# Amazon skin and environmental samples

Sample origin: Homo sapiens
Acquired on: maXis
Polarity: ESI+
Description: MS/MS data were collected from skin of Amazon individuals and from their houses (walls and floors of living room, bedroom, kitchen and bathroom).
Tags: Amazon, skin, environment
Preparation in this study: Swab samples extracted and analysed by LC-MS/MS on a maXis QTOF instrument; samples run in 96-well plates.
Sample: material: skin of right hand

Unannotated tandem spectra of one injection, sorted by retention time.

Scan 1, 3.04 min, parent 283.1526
85.032/7.8%
99.047/17.9%
103.075/7.2%
111.085/7.9%
113.058/7.1%
123.043/14.1%
123.080/10.5%
125.065/7.2%
127.040/10.6%
129.056/10.7%
151.081/8.1%
161.101/10.9%
165.095/17.4%
171.084/7.4%
183.104/8.4%
184.038/9.2%
196.141/7.2%
205.091/7.9%
205.120/22.8%
207.106/10.8%
208.090/7.5%
209.131/9.4%
221.151/7.8%
223.134/10.3%
225.112/11.2%
231.055/7.2%
247.133/9.5%
253.154/7.8%
260.103/7.5%
262.152/7.3%
264.151/7.3%
265.145/39.1%
267.078/7.6%
267.123/7.8%
281.140/16.2%
283.150/100.0%

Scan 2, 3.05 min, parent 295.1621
85.035/9.2%
86.099/7.9%
97.072/8.2%
100.046/7.7%
105.068/7.3%
115.071/7.5%
119.084/8.2%
123.079/12.2%
125.082/16.8%
126.094/10.7%
129.056/9.1%
135.046/8.4%
139.049/21.1%
143.104/8.4%
145.047/10.6%
151.112/8.3%
165.069/8.6%
181.053/7.5%
182.067/7.6%
183.105/12.5%
204.107/8.5%
207.102/7.5%
208.083/7.7%
211.075/55.8%
217.149/10.6%
219.076/17.9%
223.071/11.4%
225.091/16.8%
228.157/8.9%
237.087/17.7%
253.084/8.7%
277.121/9.3%
278.115/8.5%
279.145/23.7%
293.170/7.6%
295.163/100.0%

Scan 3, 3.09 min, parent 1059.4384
127.047/10.4%
137.063/7.7%
181.053/9.0%
191.142/8.4%
207.135/8.2%
211.056/7.5%
219.099/14.0%
237.113/16.1%
246.071/7.7%
249.111/100.0%
250.113/35.4%
251.126/26.3%
253.084/8.1%
265.151/7.9%
267.124/56.3%
268.125/8.8%
271.098/7.7%
279.137/8.8%
290.141/8.6%
302.076/8.8%
315.150/7.9%
372.208/7.6%
421.189/9.1%
423.204/8.9%
471.152/9.5%
519.151/10.2%
549.145/10.5%
556.224/9.4%
558.303/7.7%
564.138/7.6%
577.126/8.1%
605.213/11.0%
618.190/7.7%
621.271/7.7%
808.229/8.2%
812.496/7.7%

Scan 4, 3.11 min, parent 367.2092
98.061/6.7%
109.062/6.5%
123.083/10.4%
127.108/7.6%
137.098/7.0%
151.073/10.4%
159.119/7.7%
169.045/10.1%
181.084/6.8%
183.098/14.0%
184.071/7.8%
194.133/8.2%
195.128/6.5%
205.086/10.4%
208.086/7.1%
218.130/6.9%
235.110/7.1%
235.131/8.7%
236.140/14.8%
237.111/6.6%
251.117/6.5%
256.139/6.8%
266.175/6.5%
268.089/8.1%
272.111/8.2%
280.135/7.7%
291.100/7.1%
297.145/6.7%
307.110/8.8%
309.163/7.5%
347.197/6.7%
349.195/10.7%
351.122/6.5%
365.164/8.2%
365.191/21.0%
367.209/100.0%

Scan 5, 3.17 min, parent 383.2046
85.034/13.5%
99.046/11.5%
99.086/15.2%
123.084/25.5%
131.088/10.2%
133.066/10.8%
137.095/14.8%
153.095/10.9%
159.114/10.3%
172.084/10.9%
177.122/10.3%
182.112/10.0%
183.106/16.9%
185.112/17.8%
189.097/10.3%
191.129/10.0%
207.083/13.4%
213.138/10.9%
223.048/9.8%
223.130/14.0%
239.126/10.3%
256.069/10.0%
258.078/12.0%
265.147/17.2%
267.208/10.0%
276.212/11.8%
287.162/10.8%
301.130/10.6%
304.091/11.5%
335.217/11.5%
360.108/10.5%
365.189/22.0%
367.206/14.9%
381.187/31.1%
381.225/12.3%
383.203/100.0%

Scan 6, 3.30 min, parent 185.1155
85.065/6.0%
96.999/9.4%
97.021/7.3%
100.086/6.8%
106.074/9.9%
107.085/6.1%
109.055/8.0%
111.046/9.4%
121.098/6.4%
122.097/5.6%
123.114/7.3%
124.990/9.9%
125.096/6.8%
127.095/9.6%
136.092/5.0%
138.061/7.3%
139.079/7.4%
143.996/5.3%
144.070/7.7%
149.098/14.5%
155.102/7.3%
157.141/7.8%
163.108/8.4%
167.005/6.9%
167.108/14.1%
167.126/7.4%
174.999/8.4%
182.123/8.4%
185.116/100.0%

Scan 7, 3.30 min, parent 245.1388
81.071/9.4%
86.057/9.7%
97.100/15.1%
105.068/9.9%
107.052/10.0%
107.085/20.8%
120.080/11.2%
123.094/9.4%
125.096/15.8%
135.117/9.7%
149.095/14.7%
160.982/9.1%
163.112/9.7%
165.130/9.1%
171.103/30.8%
172.097/25.0%
173.095/12.9%
183.133/10.0%
184.143/13.3%
186.111/20.3%
187.134/9.4%
189.114/18.8%
190.111/15.5%
198.186/17.4%
201.038/10.0%
202.059/9.2%
209.115/14.2%
209.159/10.2%
211.136/10.0%
214.083/16.2%
217.093/9.7%
224.116/10.0%
225.102/10.5%
227.129/18.0%
228.133/11.7%
245.139/100.0%

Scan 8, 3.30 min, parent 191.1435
95.086/28.9%
98.105/29.3%
99.044/29.3%
107.085/42.3%
109.063/45.3%
110.074/29.3%
113.094/49.8%
126.036/30.8%
126.099/29.3%
130.088/61.2%
133.057/30.3%
133.101/100.0%
134.108/60.2%
135.076/28.4%
139.985/27.9%
144.067/32.8%
144.172/41.8%
145.086/30.8%
145.102/35.3%
148.080/28.9%
149.102/41.8%
149.970/51.2%
155.108/29.9%
163.061/36.8%
167.978/30.8%
168.053/35.8%
168.071/30.3%
173.058/28.4%
173.135/42.3%
174.074/34.3%
174.134/29.9%
175.042/40.8%
178.971/30.3%
179.064/42.3%
181.092/34.8%
191.140/92.0%

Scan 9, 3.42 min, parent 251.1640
93.069/26.7%
96.083/22.9%
105.070/24.1%
117.071/29.2%
125.094/27.5%
127.074/27.1%
127.112/25.0%
135.117/29.2%
147.118/23.3%
152.071/30.5%
153.058/29.2%
159.083/26.7%
159.121/25.4%
169.081/24.1%
169.120/72.5%
171.110/27.1%
172.102/25.0%
173.095/26.7%
177.003/24.6%
178.100/36.9%
185.062/28.4%
187.147/25.8%
191.155/28.0%
193.124/23.3%
197.136/53.4%
209.082/26.7%
213.158/26.7%
215.125/23.3%
220.086/23.7%
222.998/30.1%
232.144/25.0%
233.152/51.3%
234.120/25.0%
245.065/25.0%
249.146/27.1%
251.161/100.0%

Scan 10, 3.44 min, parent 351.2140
99.046/9.4%
129.101/9.2%
133.089/9.2%
151.093/14.0%
153.101/10.2%
159.066/10.0%
167.077/9.3%
169.126/9.2%
180.068/8.4%
183.107/14.7%
189.089/8.7%
189.132/9.2%
196.798/10.6%
212.135/11.4%
229.152/8.9%
235.093/9.1%
237.114/8.7%
240.127/9.1%
250.089/9.2%
262.104/9.4%
278.105/8.9%
290.179/8.8%
293.132/9.6%
299.191/9.4%
312.144/8.5%
313.104/8.7%
314.083/10.0%
317.212/15.4%
319.088/9.6%
331.139/9.4%
333.209/11.5%
341.103/8.8%
349.186/10.8%
349.202/8.7%
349.208/8.7%
351.213/100.0%

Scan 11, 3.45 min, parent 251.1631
88.051/17.6%
96.997/22.7%
99.044/21.1%
105.072/20.4%
107.052/16.9%
108.091/24.3%
109.107/17.6%
121.065/17.2%
123.044/17.6%
123.074/18.5%
131.085/18.2%
133.101/37.4%
136.081/24.0%
147.044/19.5%
147.116/30.7%
148.043/19.2%
163.082/26.8%
175.085/20.1%
175.149/25.6%
177.059/21.7%
177.096/19.8%
187.153/20.4%
193.129/44.1%
197.158/18.5%
202.996/18.8%
205.116/19.5%
207.209/20.8%
211.098/28.1%
218.115/17.2%
220.104/23.3%
221.090/19.5%
232.096/21.1%
233.145/17.2%
235.131/19.8%
239.102/18.2%
251.162/100.0%

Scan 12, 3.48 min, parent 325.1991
109.067/10.7%
119.090/13.6%
125.062/9.0%
131.085/7.9%
135.080/7.8%
135.110/7.4%
137.061/16.2%
139.114/8.1%
149.101/12.3%
157.084/14.2%
163.114/9.4%
173.105/11.9%
181.052/8.6%
189.141/8.1%
204.066/7.9%
205.100/7.9%
207.096/13.3%
209.153/15.3%
223.134/8.5%
247.142/9.3%
254.104/8.3%
266.147/9.4%
279.127/7.7%
281.160/9.6%
285.280/11.2%
289.173/11.3%
291.158/11.4%
291.197/20.0%
295.130/9.0%
297.114/8.1%
307.153/13.3%
307.189/10.0%
309.203/21.2%
323.144/20.8%
323.182/14.8%
325.199/100.0%

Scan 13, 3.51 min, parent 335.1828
83.050/8.6%
84.069/10.8%
99.048/9.0%
107.075/10.0%
109.030/10.9%
111.045/10.0%
121.045/13.7%
129.056/10.5%
145.048/9.4%
151.095/17.3%
157.066/10.6%
161.098/9.7%
170.110/9.5%
175.117/10.9%
181.049/9.5%
183.105/9.7%
184.073/9.5%
185.133/11.2%
202.107/9.0%
205.123/10.1%
206.123/9.0%
217.071/9.2%
222.099/12.0%
231.089/8.9%
241.129/12.6%
242.093/10.0%
251.124/17.2%
265.116/9.0%
295.076/8.7%
304.670/9.7%
320.140/9.2%
325.125/10.0%
327.035/8.9%
333.172/21.4%
333.186/11.1%
335.183/100.0%

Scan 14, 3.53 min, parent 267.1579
85.100/5.2%
95.086/5.1%
97.027/5.3%
99.044/14.6%
99.084/5.1%
109.105/7.4%
125.098/5.3%
133.052/5.8%
135.011/5.4%
139.112/6.6%
143.085/5.0%
147.119/5.8%
154.061/5.6%
159.013/5.4%
161.093/7.8%
163.110/10.9%
168.114/5.2%
174.072/5.3%
183.069/6.3%
189.086/5.5%
191.109/6.7%
203.098/5.1%
204.116/6.0%
205.119/5.7%
209.115/5.3%
215.148/5.9%
231.104/5.2%
233.175/5.9%
235.122/5.4%
239.120/6.1%
245.053/5.5%
249.112/11.6%
249.148/7.0%
250.117/7.3%
250.202/6.2%
267.157/100.0%

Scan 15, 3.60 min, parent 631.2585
96.093/6.5%
107.089/8.8%
137.063/6.7%
165.092/8.3%
179.110/7.6%
181.050/100.0%
182.054/20.0%
199.060/8.3%
207.139/10.4%
217.122/9.8%
221.149/8.0%
235.133/13.6%
248.119/6.1%
253.144/17.8%
254.150/6.1%
271.157/7.1%
279.138/10.8%
283.117/6.4%
289.162/25.9%
307.083/7.7%
321.140/6.1%
325.082/14.0%
332.210/8.6%
335.178/15.3%
339.153/6.7%
343.102/37.7%
351.169/8.3%
351.213/12.6%
353.234/7.1%
354.202/7.6%
365.195/7.2%
367.209/8.6%
429.195/7.6%
535.326/7.0%
622.355/6.1%
629.312/7.2%

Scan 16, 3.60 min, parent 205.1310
84.961/12.1%
97.103/15.1%
105.068/8.1%
131.090/13.9%
133.027/11.3%
136.022/9.9%
140.025/13.7%
143.103/9.3%
145.064/7.8%
146.064/9.5%
147.114/8.1%
149.095/10.7%
155.925/6.8%
156.096/13.7%
159.086/6.0%
160.098/8.9%
161.055/9.7%
165.081/10.5%
166.051/10.7%
172.014/12.7%
175.046/9.5%
178.120/17.7%
178.998/4.6%
181.046/10.1%
184.075/14.1%
185.086/9.3%
186.094/11.1%
186.954/7.2%
187.090/7.0%
188.103/13.9%
188.130/8.5%
189.116/13.5%
190.066/10.5%
193.086/16.5%
194.086/8.9%
205.131/100.0%

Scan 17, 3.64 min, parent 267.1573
91.058/9.4%
95.088/10.3%
99.044/9.2%
99.084/10.5%
107.089/11.4%
113.060/9.5%
122.108/12.0%
125.103/9.5%
130.070/10.0%
148.087/9.7%
151.078/12.0%
159.061/9.5%
166.066/10.3%
171.115/9.7%
173.096/12.2%
181.059/11.1%
187.112/12.2%
188.128/10.6%
191.105/14.0%
192.119/10.8%
193.123/9.7%
195.099/13.1%
203.120/10.6%
203.143/29.3%
206.980/9.5%
207.135/11.2%
215.069/11.4%
229.107/10.8%
231.052/11.1%
231.139/10.9%
242.040/11.5%
249.113/12.0%
249.149/16.1%
250.149/20.4%
251.165/15.8%
267.158/100.0%

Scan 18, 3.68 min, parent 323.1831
95.047/19.0%
99.045/13.6%
99.078/11.0%
101.066/13.1%
107.050/11.0%
114.122/11.2%
121.071/11.3%
133.066/10.6%
135.080/12.6%
143.110/19.2%
159.118/11.0%
172.131/13.6%
173.095/24.8%
175.149/11.3%
183.102/20.4%
185.032/14.7%
185.059/16.7%
190.118/11.0%
209.120/12.8%
217.158/10.8%
221.114/11.9%
223.093/10.8%
225.111/11.7%
226.045/11.7%
230.089/11.5%
232.044/11.9%
263.222/12.1%
285.148/12.9%
287.166/21.8%
289.176/12.1%
292.112/10.8%
293.172/11.0%
306.179/12.8%
307.187/27.0%
321.168/35.4%
323.182/100.0%

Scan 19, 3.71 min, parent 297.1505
93.071/38.3%
95.084/41.1%
97.101/34.4%
99.042/36.1%
99.082/43.3%
111.043/38.3%
112.084/33.9%
121.100/100.0%
133.062/35.5%
135.122/38.9%
145.059/33.9%
153.051/35.0%
154.078/37.2%
161.098/61.1%
172.128/36.7%
184.130/38.9%
188.092/35.5%
195.106/35.5%
196.113/40.0%
198.092/42.8%
211.074/77.2%
217.097/36.7%
221.106/37.2%
224.098/40.0%
225.089/33.9%
241.089/55.0%
243.132/53.3%
257.244/76.1%
261.191/41.7%
262.127/37.8%
279.133/100.0%
280.141/46.7%
281.164/37.8%
284.184/37.8%
295.152/66.1%
297.146/77.8%

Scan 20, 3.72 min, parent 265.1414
85.106/12.0%
93.071/14.0%
107.085/12.2%
111.080/12.4%
146.038/12.4%
151.073/20.5%
151.114/15.0%
152.079/12.8%
159.076/13.4%
159.121/25.0%
160.053/13.8%
165.089/12.2%
167.039/16.3%
181.126/14.0%
183.101/12.4%
185.050/12.4%
185.132/12.4%
191.040/16.9%
196.107/16.3%
204.958/14.2%
205.086/24.2%
207.104/20.9%
207.134/12.4%
209.101/16.1%
210.092/17.9%
213.123/12.2%
217.085/13.0%
218.130/14.2%
219.067/13.2%
221.113/13.6%
234.123/13.8%
244.139/17.3%
246.153/12.8%
249.146/13.0%
261.236/12.2%
265.140/100.0%

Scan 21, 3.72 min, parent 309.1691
81.071/29.5%
85.042/19.3%
97.103/17.8%
99.046/20.6%
99.085/23.4%
109.064/30.8%
109.101/27.7%
121.067/22.1%
121.098/18.6%
123.080/28.0%
125.097/18.3%
127.114/27.2%
135.082/28.2%
153.127/27.0%
155.112/23.2%
163.113/29.0%
167.109/19.1%
171.123/18.1%
185.067/17.6%
210.159/19.1%
211.166/37.9%
223.132/22.9%
231.140/25.2%
245.202/21.4%
247.837/23.9%
249.090/18.6%
249.191/18.8%
273.185/27.0%
289.201/18.1%
291.162/22.4%
291.194/27.2%
293.208/20.4%
298.150/22.9%
307.164/23.2%
307.193/22.9%
309.166/100.0%

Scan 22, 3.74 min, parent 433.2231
107.050/58.8%
108.058/14.1%
115.041/13.2%
131.050/30.4%
133.067/13.5%
147.121/13.5%
153.127/19.1%
160.065/14.3%
173.097/14.8%
185.064/13.5%
187.112/35.8%
188.124/16.5%
209.048/15.6%
212.083/13.5%
213.128/23.2%
235.172/26.3%
249.147/14.1%
253.181/26.1%
259.148/13.9%
269.177/17.4%
270.176/17.1%
276.130/16.0%
305.153/23.9%
307.169/100.0%
308.174/36.7%
325.164/15.6%
333.180/15.6%
348.686/15.4%
349.180/14.8%
350.182/16.5%
361.174/23.4%
397.176/18.6%
417.218/16.0%
417.243/15.0%
421.173/14.8%
431.253/19.1%

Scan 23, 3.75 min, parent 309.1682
95.091/12.9%
105.075/24.6%
121.098/17.9%
123.082/15.5%
127.110/22.7%
128.991/11.7%
131.048/16.7%
131.083/12.2%
133.106/12.9%
141.015/11.5%
143.104/17.7%
151.116/11.7%
160.090/12.0%
161.131/11.2%
163.113/16.2%
169.088/22.7%
173.100/11.2%
175.141/14.1%
191.114/13.4%
195.062/11.7%
195.111/12.2%
199.114/12.7%
209.157/14.6%
213.128/12.2%
214.143/11.5%
217.065/13.4%
249.140/12.6%
251.175/12.0%
273.184/16.2%
275.200/13.8%
291.195/16.9%
292.205/11.5%
298.092/12.2%
307.157/13.8%
307.187/41.7%
309.167/100.0%

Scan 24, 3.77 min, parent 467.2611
107.085/14.6%
123.081/15.2%
125.061/9.2%
163.115/12.5%
166.094/9.9%
168.092/9.7%
172.118/8.9%
173.097/8.8%
175.122/9.0%
181.084/12.8%
186.132/10.4%
188.107/10.6%
192.069/10.6%
201.159/8.9%
204.130/8.8%
207.066/8.9%
225.114/14.5%
235.083/9.9%
245.090/10.2%
249.145/16.3%
251.125/12.5%
256.123/11.0%
261.120/9.7%
265.100/12.0%
267.157/11.2%
290.133/9.7%
293.136/11.4%
309.169/11.0%
325.154/10.2%
341.180/8.9%
351.180/21.0%
363.151/8.9%
374.183/8.9%
431.255/11.1%
465.244/67.9%
467.260/100.0%

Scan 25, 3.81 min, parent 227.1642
83.053/47.1%
93.071/39.2%
105.066/34.0%
109.065/43.8%
111.046/36.0%
113.094/34.6%
121.103/59.5%
123.079/40.5%
127.079/84.4%
127.117/43.8%
130.088/41.8%
133.098/66.7%
134.077/41.8%
135.120/87.0%
139.112/34.6%
142.053/40.5%
143.998/40.5%
149.136/55.6%
150.097/36.0%
159.031/42.5%
163.075/43.8%
163.112/65.4%
163.151/37.9%
169.120/52.9%
173.134/43.2%
185.136/45.8%
191.103/38.6%
199.131/37.9%
205.106/51.6%
208.134/69.9%
209.113/64.7%
209.152/100.0%
210.084/39.2%
211.082/60.8%
215.098/41.8%
227.162/81.1%

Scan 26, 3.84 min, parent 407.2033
102.070/8.7%
123.114/13.3%
133.104/7.2%
137.096/10.4%
139.073/7.1%
149.097/7.4%
149.136/9.1%
153.096/7.2%
165.130/7.7%
171.099/7.3%
172.099/10.7%
173.066/9.1%
185.037/7.2%
192.091/7.3%
197.084/7.2%
201.139/8.5%
207.105/8.2%
225.105/7.8%
237.059/7.3%
237.151/9.5%
249.146/16.6%
251.127/21.4%
251.162/7.7%
261.140/10.0%
287.161/12.7%
293.135/8.2%
295.038/7.1%
305.139/7.6%
312.215/9.5%
315.155/8.8%
319.656/7.7%
338.878/7.3%
377.200/7.9%
405.190/45.2%
405.226/11.6%
407.203/100.0%

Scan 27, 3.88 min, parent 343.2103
95.086/60.2%
99.045/79.7%
109.067/65.5%
123.112/45.9%
131.089/64.8%
133.032/52.1%
134.072/45.9%
138.031/45.3%
138.070/54.1%
153.095/69.6%
161.092/45.9%
165.074/50.0%
167.144/49.3%
173.118/62.8%
174.129/52.7%
181.050/69.6%
181.113/47.3%
203.113/49.3%
209.131/54.7%
214.093/45.9%
242.111/45.9%
249.090/53.4%
251.171/50.0%
261.188/49.3%
262.104/44.6%
279.117/47.3%
280.138/45.3%
283.153/100.0%
291.203/85.2%
294.127/43.9%
300.157/45.3%
305.157/47.3%
309.207/54.1%
314.188/61.5%
326.142/54.1%
343.209/65.5%

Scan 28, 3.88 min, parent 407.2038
86.099/10.1%
95.049/13.5%
97.101/9.0%
98.067/10.5%
101.022/9.0%
107.085/9.7%
132.034/8.7%
161.067/9.8%
163.074/14.3%
181.126/15.3%
190.089/9.7%
207.095/10.0%
209.151/14.9%
213.135/9.4%
215.078/11.6%
217.129/9.6%
223.115/13.0%
224.163/10.5%
226.116/9.8%
233.150/13.4%
241.135/10.1%
245.141/8.7%
251.124/22.9%
252.124/8.9%
258.093/9.1%
264.171/11.1%
285.202/9.1%
288.143/8.7%
304.143/9.8%
315.162/9.0%
323.149/9.3%
349.191/9.0%
389.193/20.1%
405.189/18.1%
405.703/9.7%
407.201/100.0%

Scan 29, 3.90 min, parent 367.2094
95.087/16.4%
99.043/36.6%
109.066/11.5%
114.126/9.0%
117.090/13.7%
119.052/8.8%
123.080/14.5%
131.099/9.0%
137.096/14.1%
141.091/17.8%
151.109/12.3%
179.040/8.7%
183.105/19.8%
195.099/10.9%
206.103/10.7%
208.140/10.2%
209.116/10.4%
210.127/8.7%
212.114/9.0%
223.126/9.0%
233.149/11.9%
244.145/9.3%
249.107/9.3%
249.148/12.4%
271.167/9.5%
307.162/10.2%
317.085/9.7%
323.224/11.6%
335.188/13.5%
343.181/9.0%
348.168/9.0%
349.201/15.3%
350.204/11.4%
364.729/9.1%
365.196/49.5%
367.207/100.0%

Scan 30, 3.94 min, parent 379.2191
103.079/10.6%
119.091/10.1%
132.083/16.9%
135.117/19.1%
143.105/10.9%
149.110/10.6%
153.092/19.3%
156.012/10.1%
175.110/15.6%
178.085/13.5%
182.094/12.2%
192.144/10.3%
193.165/11.0%
203.120/10.4%
206.086/12.8%
215.119/12.1%
217.105/13.8%
219.143/11.3%
231.121/15.3%
276.158/16.9%
292.192/16.5%
293.139/16.9%
295.208/10.9%
297.121/11.9%
298.192/10.7%
299.160/10.6%
303.166/12.5%
317.145/10.3%
335.233/11.2%
359.128/11.2%
359.210/26.6%
361.205/15.0%
363.214/12.4%
377.189/21.9%
377.224/11.2%
379.216/100.0%

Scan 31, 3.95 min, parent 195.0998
81.079/34.2%
85.069/32.7%
95.086/17.8%
101.060/30.7%
109.063/21.8%
111.040/36.6%
114.969/29.2%
123.077/17.3%
124.047/37.6%
133.087/25.2%
136.074/27.7%
137.093/33.2%
141.055/28.7%
153.110/24.8%
163.037/29.2%
164.082/34.6%
165.138/37.6%
170.972/17.8%
177.141/32.7%
178.100/15.3%
185.051/29.7%
195.101/100.0%

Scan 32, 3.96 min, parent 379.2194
107.089/11.5%
115.082/10.5%
121.102/11.2%
122.103/11.2%
132.082/15.6%
135.081/10.4%
173.094/10.8%
176.079/10.9%
184.111/9.9%
190.128/10.9%
191.120/10.1%
193.148/9.9%
194.108/10.2%
197.141/10.5%
202.172/10.1%
205.123/10.7%
214.157/12.0%
230.113/13.0%
232.170/11.7%
234.179/12.0%
246.189/13.1%
274.178/15.7%
276.158/25.1%
284.184/12.4%
286.139/10.8%
287.095/10.7%
298.161/12.1%
300.200/16.3%
305.128/11.2%
319.113/10.2%
321.122/12.2%
324.212/14.0%
334.202/13.3%
361.209/13.0%
377.194/18.4%
379.219/100.0%

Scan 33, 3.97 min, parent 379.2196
89.063/13.6%
97.070/12.6%
113.059/12.6%
125.101/12.4%
127.117/11.5%
144.081/27.2%
145.102/11.0%
164.089/11.6%
175.117/11.3%
176.113/11.0%
180.079/12.1%
181.082/13.4%
181.126/15.2%
190.126/12.9%
218.147/11.0%
232.165/18.0%
238.070/10.6%
244.182/11.6%
245.138/14.1%
265.151/11.6%
274.180/13.7%
276.162/15.2%
277.159/14.1%
278.105/12.1%
292.188/20.3%
329.199/11.3%
343.225/11.9%
345.239/16.2%
359.213/11.6%
361.202/14.1%
362.194/14.1%
363.211/18.0%
364.205/14.9%
377.193/23.1%
377.264/17.3%
379.219/100.0%

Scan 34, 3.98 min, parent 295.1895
85.064/17.9%
95.086/17.9%
99.049/17.6%
99.083/20.2%
105.070/17.3%
111.078/29.5%
125.061/17.6%
127.115/24.0%
133.068/24.6%
137.094/17.6%
151.075/19.4%
157.099/17.3%
161.139/21.1%
165.124/17.9%
175.120/18.8%
179.139/17.6%
187.148/17.9%
193.127/33.2%
194.138/18.2%
199.097/21.4%
208.112/19.4%
209.122/21.7%
212.149/17.9%
214.105/18.8%
215.162/23.4%
237.092/17.3%
250.086/21.4%
269.135/24.3%
277.140/23.7%
277.179/41.0%
277.213/21.4%
279.197/29.2%
279.234/18.5%
293.172/32.1%
293.235/20.8%
295.186/100.0%

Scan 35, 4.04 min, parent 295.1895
96.087/31.2%
97.066/35.4%
99.044/31.2%
105.072/66.5%
123.082/59.5%
125.038/31.6%
125.061/41.4%
125.098/36.3%
141.128/35.4%
149.082/38.6%
149.138/31.2%
151.080/32.1%
155.069/36.3%
155.109/45.6%
161.126/45.6%
169.098/37.7%
181.121/77.7%
183.079/32.6%
187.066/31.2%
191.108/47.4%
209.117/100.0%
210.120/47.0%
217.100/31.2%
223.128/33.0%
223.158/30.7%
235.128/44.2%
237.093/47.4%
241.166/30.7%
277.150/54.0%
277.183/44.2%
278.220/45.6%
279.151/33.5%
279.217/33.0%
293.181/42.3%
293.224/33.5%
295.188/88.8%

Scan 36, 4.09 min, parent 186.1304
77.004/17.5%
85.063/21.8%
95.051/12.7%
98.024/17.9%
99.062/15.3%
101.063/24.0%
104.056/17.5%
117.082/16.2%
123.121/17.2%
127.096/21.4%
129.090/15.3%
139.079/22.1%
139.114/20.8%
141.053/38.0%
145.105/74.7%
145.930/17.2%
146.988/14.9%
149.105/28.2%
149.141/24.4%
151.051/20.1%
157.123/17.9%
158.107/14.9%
163.115/100.0%
164.115/26.6%
165.071/14.6%
165.217/12.3%
167.106/32.8%
168.101/54.2%
168.137/22.7%
169.086/28.9%
169.126/15.6%
176.094/21.4%
181.129/14.6%
183.031/14.0%
183.109/14.3%
186.129/47.4%

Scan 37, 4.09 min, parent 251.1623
81.070/19.3%
124.075/13.1%
125.025/14.6%
137.097/15.5%
149.088/12.0%
150.060/13.7%
152.071/14.6%
160.075/13.5%
160.095/14.9%
166.079/11.5%
170.069/12.6%
171.118/16.2%
175.077/14.2%
175.111/14.6%
176.047/14.9%
177.069/20.4%
178.054/15.7%
182.066/13.7%
187.076/11.5%
190.068/15.3%
191.144/19.7%
192.143/16.8%
193.101/15.5%
193.162/11.3%
198.136/13.1%
209.082/12.0%
217.155/11.1%
219.108/11.3%
220.116/12.9%
229.110/14.4%
233.099/18.0%
233.157/22.2%
240.096/12.6%
243.049/12.6%
247.075/13.5%
251.162/100.0%

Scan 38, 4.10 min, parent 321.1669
95.085/32.9%
101.024/37.7%
102.092/30.3%
107.073/35.5%
109.063/29.8%
123.055/26.3%
125.063/42.1%
133.094/33.3%
135.082/46.5%
142.094/29.4%
151.038/26.8%
155.062/32.9%
155.111/31.6%
167.116/27.6%
176.070/29.8%
177.127/26.8%
193.054/28.5%
202.109/28.1%
206.120/28.5%
207.092/30.3%
220.089/29.8%
228.993/26.8%
229.116/27.6%
229.143/37.7%
235.131/28.5%
237.117/29.0%
238.051/28.5%
245.093/27.6%
264.097/27.2%
286.147/32.4%
300.196/37.7%
305.211/46.5%
306.204/26.8%
319.151/46.0%
319.189/50.0%
321.167/100.0%

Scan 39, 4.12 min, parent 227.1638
91.055/28.3%
95.086/33.5%
99.080/33.0%
107.087/33.5%
109.101/77.4%
111.080/34.7%
121.065/32.4%
123.080/59.5%
125.093/38.2%
127.085/44.5%
127.109/100.0%
133.100/31.8%
135.080/28.9%
136.117/33.5%
137.092/39.3%
143.005/36.4%
150.060/45.1%
150.099/30.1%
151.112/45.7%
152.113/34.1%
153.089/34.1%
158.099/36.4%
163.110/35.3%
164.099/37.0%
166.128/59.5%
167.145/43.4%
172.053/42.2%
191.106/35.8%
197.091/32.4%
201.082/28.9%
207.029/32.4%
209.120/31.8%
209.155/86.7%
217.047/30.6%
225.149/32.4%
227.166/95.4%

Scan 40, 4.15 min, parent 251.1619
93.069/2.7%
105.071/2.9%
109.100/2.6%
111.078/3.3%
113.093/2.8%
123.045/4.6%
130.077/2.7%
133.067/3.5%
137.068/2.5%
137.099/3.3%
142.981/3.4%
143.110/3.1%
153.120/2.8%
160.075/4.4%
163.059/2.5%
164.104/2.7%
165.124/3.3%
170.063/2.9%
171.101/3.3%
173.097/2.9%
175.117/2.5%
178.052/3.0%
189.045/3.4%
191.142/2.8%
192.132/2.9%
198.089/3.3%
215.146/3.7%
224.103/2.8%
226.093/2.5%
232.099/2.6%
232.171/2.5%
233.114/6.3%
233.151/4.1%
233.209/3.1%
235.171/2.9%
251.163/100.0%
